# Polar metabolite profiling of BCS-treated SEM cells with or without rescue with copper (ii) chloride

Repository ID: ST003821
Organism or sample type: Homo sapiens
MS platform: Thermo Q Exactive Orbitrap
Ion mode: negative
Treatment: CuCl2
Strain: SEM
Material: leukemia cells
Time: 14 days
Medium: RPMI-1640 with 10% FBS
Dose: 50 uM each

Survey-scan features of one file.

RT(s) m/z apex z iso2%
428 261.062 3.1e6 1 -
428 165.996 3.0e6 1 -
428 101.024 2.4e6 - -
428 159.011 2.1e6 - -
429 321.001 5.6e6 1 11
429 173.009 1.3e8 1 1
429 147.030 3.0e7 1 1
429 111.009 1.0e7 1 -
429 87.009 9.3e6 1 -
429 89.024 5.0e6 - -
429 123.999 3.5e6 - -
429 146.046 3.4e6 1 -
429 607.034 2.1e6 1 16
429 293.051 2.0e6 1 -
430 274.000 1.5e7 1 8
430 335.062 4.0e6 1 3
430 197.046 1.4e7 1 -
430 241.035 1.3e7 1 2
430 75.009 8.9e6 - -
430 161.009 6.9e6 1 -
430 179.035 4.8e6 1 -
430 230.010 4.2e6 1 9
430 223.025 4.0e6 1 -
430 99.009 2.5e6 - -
430 263.041 2.3e6 1 -
430 317.052 2.2e6 - -
430 229.035 2.1e6 - -
430 151.040 2.1e6 - -
432 483.078 4.1e6 1 5
432 126.905 2.4e6 - -
432 122.085 2.4e6 - -
432 191.020 2.3e6 - -
432 259.046 2.1e6 - -
433 233.030 2.4e6 1 -
436 593.960 3.4e6 1 18
438 114.056 7.0e6 1 -
438 305.052 6.1e6 1 2
438 123.015 3.0e6 - -
439 335.017 4.1e7 1 8
439 333.019 1.1e7 1 -
439 289.029 5.8e6 1 4
441 242.028 3.0e6 1 5
442 119.035 4.9e6 - -
444 105.019 4.5e7 1 1
444 219.032 3.0e7 1 1
444 218.036 7.9e6 - -
445 167.005 8.3e6 1 -
446 233.047 7.8e6 1 -
446 232.051 2.0e6 - -
447 119.035 6.4e6 1 -
450 127.004 1.9e7 1 1
450 170.994 1.4e7 1 1
450 124.988 3.4e6 - -
451 219.176 2.8e6 - -
454 94.981 7.3e6 - -
454 180.067 2.8e6 1 -
456 190.094 6.0e6 - -
476 103.004 1.1e7 - -
479 127.004 3.9e6 - -
479 273.062 3.3e6 1 -
479 201.041 2.2e6 - -
479 305.033 2.2e6 1 -
481 335.043 7.7e7 1 3
481 334.047 2.0e7 - -
482 327.057 5.7e6 1 -
484 349.039 2.2e6 1 -
484 337.059 5.3e7 1 -
484 336.062 1.4e7 - -
484 328.014 2.4e6 1 3
485 96.970 6.1e6 - -
487 329.073 8.2e6 1 -
487 163.025 1.4e8 1 3
487 339.074 6.3e7 1 3
487 103.004 3.3e7 1 -
487 338.078 1.5e7 - -
488 165.040 5.7e8 1 1
488 75.009 7.7e6 1 -
488 331.089 5.2e6 1 -
488 135.024 2.7e6 - -
488 351.055 2.3e6 1 -
490 147.030 3.4e6 - -
490 299.062 2.4e6 - -
491 309.064 1.3e8 1 2
491 313.023 3.0e6 1 -
491 343.034 2.5e6 1 -
491 135.030 5.8e8 1 1
491 308.067 3.2e7 - -
491 136.033 2.9e7 - -
491 96.970 7.8e6 - -
491 271.067 5.2e6 1 -
491 165.046 3.9e6 - -
491 301.078 2.2e6 - -
492 245.043 4.6e6 1 -
493 117.019 2.0e6 - -
494 279.053 2.0e8 1 2
494 278.057 5.1e7 - -
494 135.071 2.3e6 - -
495 306.052 9.4e6 - -
496 307.048 3.9e7 1 -
496 98.967 3.9e6 - -
